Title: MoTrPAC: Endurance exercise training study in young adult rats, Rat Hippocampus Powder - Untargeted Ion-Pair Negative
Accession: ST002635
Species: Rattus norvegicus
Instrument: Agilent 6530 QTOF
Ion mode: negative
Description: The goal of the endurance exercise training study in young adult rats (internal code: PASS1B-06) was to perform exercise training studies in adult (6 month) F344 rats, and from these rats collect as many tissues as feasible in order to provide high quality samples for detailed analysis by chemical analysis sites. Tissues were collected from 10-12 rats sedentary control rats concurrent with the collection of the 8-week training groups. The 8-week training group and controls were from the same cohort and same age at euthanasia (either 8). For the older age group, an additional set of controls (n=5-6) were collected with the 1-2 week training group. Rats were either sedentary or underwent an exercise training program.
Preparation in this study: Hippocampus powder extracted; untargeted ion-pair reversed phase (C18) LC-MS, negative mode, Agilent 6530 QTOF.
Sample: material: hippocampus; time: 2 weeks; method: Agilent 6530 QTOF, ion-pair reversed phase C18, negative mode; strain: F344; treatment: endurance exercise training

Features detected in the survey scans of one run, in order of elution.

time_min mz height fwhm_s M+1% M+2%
11.67 477.185 2.2e3 9 - -
11.69 168.990 1.8e3 7 - -
11.80 357.313 1.6e3 9 23 -
11.80 822.130 1.0e3 8 - -
11.82 259.001 1.3e3 13 - -
11.84 486.875 1.1e3 49 - -
11.87 485.335 1.0e3 8 - -
11.90 339.302 3.2e3 10 29 -
11.95 244.985 2.3e3 11 - -
11.95 571.854 1.4e3 35 - -
11.95 180.989 1.3e3 10 - -
11.95 509.190 9.3e2 13 - -
11.97 1166.697 1.8e3 10 - -
11.97 401.899 1.7e3 27 - -
11.97 808.598 1.3e3 17 - -
11.97 343.259 9.8e2 9 - -
11.99 1081.718 1.6e3 32 - -
12.02 276.992 9.3e2 19 - -
12.04 911.763 1.7e3 34 - -
12.07 741.809 2.3e3 29 - -
12.09 432.273 2.6e3 9 21 -
12.12 656.832 1.8e3 35 - -
12.12 1163.324 1.5e3 7 67 -
12.14 1141.343 2.1e3 7 68 40
12.14 826.785 1.8e3 37 - -
12.14 357.312 1.6e3 10 - -
12.15 836.150 1.9e3 6 31 -
12.15 996.741 1.5e3 31 - -
12.15 100.934 1.0e3 17 - -
12.19 472.006 1.1e3 6 - -
12.20 551.035 1.0e3 12 - -
12.20 636.007 9.9e2 15 - -
12.22 387.027 1.7e3 7 - -
12.22 547.990 1.5e3 10 - -
12.22 589.980 1.4e3 12 - -
12.22 141.017 9.0e2 11 - -
12.24 669.005 1.2e3 6 - -
12.24 709.021 1.1e3 11 - -
12.25 463.013 2.7e3 14 - -
12.25 465.988 1.9e3 14 - -
12.25 381.009 1.4e3 8 - -
12.25 587.005 1.3e3 20 - -
12.25 389.242 1.1e3 9 - -
12.25 507.974 1.0e3 23 - -
12.25 671.980 9.4e2 24 - -
12.25 222.953 8.6e2 4 - -
12.27 545.016 1.8e3 15 - -
12.27 430.328 1.3e3 12 - -
12.27 427.355 1.2e3 8 - -
12.27 629.990 1.2e3 5 - -
12.27 299.005 1.2e3 5 - -
12.27 662.990 1.1e3 11 - -
12.27 422.998 9.7e2 10 - -
12.27 703.002 9.2e2 13 - -
12.29 539.001 1.9e3 8 - -
12.29 627.018 1.8e3 12 25 -
12.29 217.003 1.2e3 8 - -
12.29 638.981 9.5e2 9 - -
12.29 276.993 8.8e2 11 - -
12.29 243.899 8.7e2 13 - -
12.30 505.001 1.9e3 9 - -
12.30 621.005 1.5e3 11 - -
12.30 580.987 1.2e3 10 - -
12.30 456.995 9.8e2 10 - -
12.30 665.965 9.8e2 12 - -
12.30 310.903 9.7e2 7 - -
12.30 468.960 9.3e2 18 - -
12.32 550.968 8.8e2 8 - -
12.32 383.985 8.8e2 8 - -
12.34 1040.042 9.3e2 5 - -
12.34 469.108 9.1e2 6 - -
12.35 225.927 2.8e3 18 - -
12.35 955.970 8.6e2 30 - -
12.37 395.882 1.0e3 10 - -
12.42 1181.376 1.1e3 6 47 -
12.45 414.261 2.7e3 8 20 -
12.47 131.945 8.9e2 5 - -
12.49 911.472 8.8e2 6 - -
12.52 820.769 8.7e2 36 - -
12.57 294.982 1.4e3 8 - -
12.57 879.888 9.7e2 7 - -
12.57 905.748 8.7e2 21 - -
12.63 143.991 8.8e2 17 - -
12.63 1075.700 8.5e2 31 - -
12.70 484.375 9.4e2 5 - -
12.75 327.196 1.4e3 41 - -
12.77 593.021 1.1e3 23 - -
12.78 625.054 9.6e2 10 - -
12.80 653.030 1.0e3 7 - -
12.80 655.029 9.2e2 9 - -
12.82 693.043 9.6e2 9 - -
12.82 751.032 9.3e2 6 - -
12.82 326.989 8.9e2 5 - -
12.82 131.944 8.8e2 28 - -
12.82 667.029 8.5e2 16 - -
12.83 671.029 9.0e2 12 - -
12.85 611.034 1.1e3 10 - -
12.85 683.015 9.5e2 11 - -
12.85 399.322 8.9e2 32 - -
12.87 425.338 1.2e3 7 - -
12.87 400.245 1.0e3 5 - -
12.87 755.036 1.0e3 6 - -
12.87 719.036 1.0e3 9 - -
12.87 733.041 8.7e2 5 - -
12.88 675.032 1.0e3 8 - -
12.88 697.041 9.8e2 8 - -
12.90 657.031 1.3e3 14 - -
12.90 799.044 9.1e2 14 - -
12.90 1038.016 8.9e2 12 - -
12.92 513.995 9.6e2 10 - -
12.93 775.025 1.0e3 8 - -
12.93 703.043 1.0e3 9 - -
12.93 615.038 9.5e2 10 - -
12.95 551.033 1.4e3 13 - -
12.98 755.054 1.3e3 8 - -
12.98 743.028 1.2e3 10 - -
12.98 687.027 1.1e3 15 - -
12.98 569.026 1.0e3 14 - -
13.00 671.043 1.1e3 10 - -
13.00 797.048 1.0e3 15 - -
13.00 402.297 9.2e2 21 - -
13.00 555.353 9.0e2 6 - -
13.02 669.029 1.6e3 12 - -
13.02 751.033 1.2e3 18 - -
13.02 723.040 1.1e3 7 - -
13.02 879.047 1.0e3 15 - -
13.02 693.043 9.1e2 6 - -
13.02 428.276 9.1e2 10 - -
13.02 799.030 9.0e2 6 - -
13.02 609.043 8.8e2 14 - -
13.02 556.356 8.7e2 5 - -
13.03 558.327 2.1e3 6 - -
13.03 757.037 1.2e3 13 - -
13.03 711.031 1.1e3 6 - -
13.03 765.046 1.1e3 6 - -
13.03 677.995 1.0e3 9 - -
13.03 841.057 8.8e2 8 - -
13.05 645.022 1.4e3 23 - -
13.05 617.024 1.1e3 7 - -
13.05 679.043 1.0e3 7 - -
13.05 792.041 9.3e2 14 - -
13.05 869.062 9.1e2 15 - -
13.07 813.037 1.1e3 15 - -
13.07 565.030 9.9e2 7 - -
13.07 649.045 9.2e2 6 - -
13.07 853.040 8.7e2 14 - -
13.08 763.040 1.4e3 12 - -
13.08 751.054 9.3e2 11 - -
13.08 613.023 9.1e2 16 - -
13.08 636.025 8.8e2 11 - -
13.08 660.033 8.7e2 18 - -
13.10 225.927 1.4e3 5 - -
13.10 681.041 1.2e3 7 - -
13.10 639.022 1.2e3 12 - -
13.10 554.007 1.1e3 33 - -
13.10 807.033 1.1e3 8 - -
13.10 251.095 9.1e2 7 - -
13.10 595.034 9.0e2 6 - -
13.12 633.034 1.8e3 26 - -
13.12 743.040 1.5e3 15 - -
13.12 749.054 1.5e3 13 - -
13.12 573.025 1.1e3 13 - -
13.12 585.028 8.8e2 8 - -
13.13 795.046 1.2e3 16 - -
13.13 673.029 1.2e3 12 - -
13.13 629.036 1.2e3 9 - -
13.13 857.047 1.1e3 6 - -
13.13 635.039 1.0e3 5 - -
13.13 607.040 9.3e2 10 - -
13.13 591.029 9.1e2 9 - -
13.15 378.153 2.5e3 6 - -
13.15 621.036 1.2e3 10 - -
13.15 861.039 1.2e3 13 - -
13.15 726.039 1.2e3 8 - -
13.15 701.038 1.2e3 21 56 -
13.15 793.031 1.1e3 9 - -
13.15 831.042 1.1e3 5 - -
13.15 933.057 1.1e3 11 - -
13.15 631.036 1.0e3 10 - -
13.15 597.037 9.8e2 11 - -
13.15 917.053 9.6e2 9 - -
13.15 565.041 9.0e2 12 - -
13.15 463.131 8.9e2 7 - -
13.15 555.015 8.9e2 8 - -
13.17 356.171 2.4e3 7 - -
13.17 375.179 1.9e3 5 - -
13.17 819.042 1.4e3 10 - -
13.17 783.043 1.4e3 7 - -
13.17 740.041 1.1e3 9 - -
13.17 627.041 1.0e3 7 - -
13.17 672.032 9.3e2 5 - -
13.17 887.056 9.0e2 11 - -
13.17 955.047 8.9e2 7 - -
13.18 293.177 2.1e3 7 - -
13.18 551.031 1.5e3 34 - -
13.18 763.051 1.4e3 6 - -
13.18 897.042 1.2e3 13 - -
13.18 915.043 1.2e3 24 - -
13.18 669.039 1.2e3 5 - -
13.18 839.037 1.1e3 8 - -
13.18 901.032 9.7e2 10 - -
13.18 941.045 8.7e2 20 - -
13.18 457.182 8.5e2 5 - -
13.20 644.037 1.1e3 29 - -
13.20 779.049 1.1e3 7 - -
13.20 875.051 1.1e3 13 - -
13.20 929.050 9.4e2 18 - -
13.22 587.019 1.7e3 47 - -
13.22 709.030 1.5e3 8 - -
13.22 647.038 1.4e3 23 - -
13.22 619.023 1.4e3 7 - -
13.22 799.048 1.3e3 14 - -
13.22 945.062 9.9e2 10 - -
13.22 553.007 9.1e2 9 - -
13.23 723.044 1.8e3 11 - -
13.23 853.039 1.2e3 12 74 -
13.23 745.029 1.2e3 18 71 -
13.23 595.032 1.1e3 5 - -
13.23 402.299 9.9e2 16 - -
13.23 923.057 9.1e2 10 - -
13.25 671.038 1.7e3 12 - -
13.25 739.036 1.6e3 21 - -
13.25 581.030 1.5e3 18 - -
13.25 643.046 1.4e3 7 - -
13.25 631.022 1.4e3 14 - -
13.25 593.022 1.3e3 6 - -
13.25 903.043 1.2e3 5 - -
13.25 327.194 1.2e3 10 - -
13.25 629.039 1.1e3 5 - -
13.25 887.043 9.5e2 5 - -
13.25 949.038 9.2e2 10 - -
13.25 706.035 8.5e2 6 - -
13.27 795.035 1.8e3 8 - -
13.27 669.023 1.5e3 8 - -
13.27 883.058 1.1e3 7 - -
13.27 947.047 9.9e2 13 - -
13.27 836.043 9.8e2 7 - -
13.27 772.046 8.5e2 10 - -
13.28 775.045 2.1e3 26 - -
13.28 787.046 1.7e3 12 - -
13.28 825.041 1.6e3 19 - -
13.28 817.041 1.4e3 21 - -
13.28 785.057 1.4e3 10 - -
13.28 769.040 1.3e3 21 - -
13.28 879.064 1.2e3 8 - -
13.28 561.034 1.2e3 12 - -
13.28 583.026 1.2e3 27 - -
13.28 895.040 1.2e3 8 - -
13.28 623.034 1.1e3 11 - -
13.28 670.051 1.1e3 9 - -
13.28 577.022 8.7e2 14 - -
13.28 921.056 8.5e2 17 - -
13.30 633.034 2.1e3 15 - -
13.30 631.034 1.6e3 10 - -
13.30 913.051 1.4e3 20 - -
13.30 871.046 1.4e3 17 - -
13.30 625.038 1.2e3 14 - -
13.30 885.059 1.1e3 13 - -
13.30 635.029 1.1e3 8 - -
13.30 855.032 1.0e3 13 - -
13.30 537.021 1.0e3 34 - -
13.30 939.049 9.3e2 12 - -
13.30 937.045 9.1e2 15 - -
13.30 923.062 8.8e2 5 - -
13.30 720.025 8.8e2 6 - -
13.32 761.047 1.8e3 17 - -
13.32 641.034 1.3e3 42 - -
13.32 511.021 1.2e3 5 - -
13.32 818.064 1.1e3 7 - -
13.32 722.043 8.8e2 14 - -
13.33 659.034 1.8e3 34 65 103
13.33 643.034 1.7e3 8 - -
13.33 645.029 1.6e3 32 52 -
13.33 653.047 1.5e3 12 - -
13.33 831.050 1.5e3 10 - -
13.33 469.029 1.4e3 68 - -
13.33 387.027 1.4e3 18 - -
13.33 927.056 1.2e3 10 - -
13.33 638.036 9.0e2 18 - -
13.33 945.048 9.0e2 13 - -
13.33 961.058 8.9e2 14 - -
13.33 832.067 8.5e2 9 - -
13.35 697.031 1.7e3 6 - -
13.35 837.043 1.3e3 22 - -
13.35 579.031 1.3e3 14 - -
13.35 744.037 9.2e2 19 - -
13.37 709.040 1.9e3 29 - -
13.37 470.262 1.7e3 18 - -
13.37 863.062 1.7e3 12 - -
13.37 873.049 1.6e3 18 - -
13.37 657.048 1.6e3 20 - -
13.37 889.050 1.2e3 5 - -
13.37 901.053 1.1e3 18 - -
13.37 636.014 1.1e3 6 - -
13.37 684.047 1.0e3 14 - -
13.37 748.039 9.2e2 7 - -
13.38 769.051 1.9e3 11 - -
13.38 681.033 1.7e3 15 - -
13.38 698.048 1.4e3 21 - -
13.38 511.018 9.8e2 8 - -
13.38 963.065 9.5e2 5 - -
13.40 677.035 1.9e3 52 - -
13.40 619.033 1.7e3 25 - -
13.40 735.035 1.7e3 30 - -
13.40 723.032 1.7e3 7 - -
13.40 915.065 1.5e3 13 - -
13.40 569.022 1.2e3 16 - -
13.40 949.049 9.2e2 7 - -
13.40 951.069 9.2e2 14 - -
13.40 852.058 9.1e2 5 - -
13.42 773.046 2.1e3 34 - -
13.42 711.035 2.1e3 34 - -
13.42 655.030 1.6e3 14 - -
13.42 611.031 1.6e3 13 - -
13.42 629.031 1.5e3 12 - -
13.42 601.027 1.4e3 19 - -
13.42 621.040 1.3e3 13 - -
13.42 112.986 1.2e3 46 - -
13.42 513.991 1.2e3 10 - -
13.42 658.040 1.0e3 17 - -
13.42 740.048 9.9e2 7 - -
13.42 969.052 9.3e2 17 - -
13.42 674.037 9.1e2 7 - -
13.43 741.042 2.3e3 51 50 -
13.43 789.048 2.3e3 19 - -
13.43 757.041 2.0e3 51 59 -
13.43 705.047 2.0e3 33 - -
13.43 861.055 2.0e3 37 - -
13.43 865.059 2.0e3 29 53 -
13.43 879.054 1.8e3 24 - -
13.43 713.035 1.5e3 28 - -
13.43 599.028 1.3e3 19 - -
13.43 893.067 1.2e3 12 - -
13.43 589.031 1.2e3 6 - -
13.43 692.042 1.2e3 29 - -
13.43 554.008 9.3e2 24 - -
13.45 669.031 2.3e3 29 - -
13.45 831.042 2.0e3 7 - -
13.45 823.043 1.8e3 28 - -
13.45 841.048 1.8e3 14 - -
13.45 699.039 1.7e3 32 - -
13.45 899.061 1.7e3 22 - -
13.45 807.051 1.6e3 13 - -
13.45 327.196 1.4e3 30 - -
13.45 458.239 1.4e3 9 - -
13.45 905.057 1.3e3 38 - -
13.45 585.020 1.2e3 14 - -
13.45 917.056 1.2e3 13 - -
13.45 732.037 1.2e3 13 - -
13.45 621.024 1.2e3 16 - -
13.45 947.059 1.1e3 23 - -
13.45 941.059 1.0e3 29 - -
13.45 571.013 1.0e3 7 - -
13.45 794.054 9.1e2 14 - -
13.47 555.352 2.7e3 6 46 -
13.47 683.038 2.4e3 31 - -
13.47 739.033 2.1e3 7 - -
13.47 795.042 2.0e3 14 - -
13.47 665.038 2.0e3 28 - -
13.47 727.042 2.0e3 20 - -
13.47 651.032 1.8e3 32 - -
13.47 859.057 1.6e3 12 - -
13.47 837.062 1.6e3 17 - -
13.47 939.062 1.4e3 16 - -
13.47 957.064 1.0e3 26 - -
13.47 620.023 1.0e3 17 - -
13.47 874.042 1.0e3 15 - -
13.47 609.028 9.1e2 23 - -
13.47 954.055 9.0e2 25 - -
13.47 878.051 8.9e2 14 - -
13.48 759.043 2.6e3 30 - -
13.48 799.052 2.3e3 36 - -
13.48 783.037 2.2e3 4 - -
13.48 316.921 2.1e3 17 - -
13.48 753.048 2.1e3 22 60 -
13.48 693.037 2.1e3 41 64 -
13.48 805.047 2.0e3 22 - -
13.48 801.051 2.0e3 28 - -
13.48 797.048 1.9e3 29 - -
13.48 851.056 1.7e3 26 - -
13.48 679.038 1.7e3 28 - -
13.48 919.057 1.5e3 9 - -
13.48 834.044 1.3e3 14 - -
13.48 776.054 1.3e3 16 - -
13.48 927.045 1.2e3 29 - -
13.48 678.018 1.1e3 5 - -
13.48 973.040 1.1e3 11 - -
13.48 732.052 1.1e3 11 - -
13.48 965.062 9.8e2 12 - -
13.48 585.327 9.7e2 5 - -
13.48 786.064 9.6e2 7 - -
13.48 979.069 9.0e2 10 - -
13.48 672.031 8.7e2 14 - -
13.50 745.035 2.2e3 27 - -
13.50 765.041 2.1e3 50 61 88
13.50 821.046 2.1e3 41 - -
13.50 735.044 2.0e3 27 57 -
13.50 817.052 1.9e3 29 57 -
13.50 859.045 1.8e3 31 - -
13.50 709.034 1.8e3 26 - -
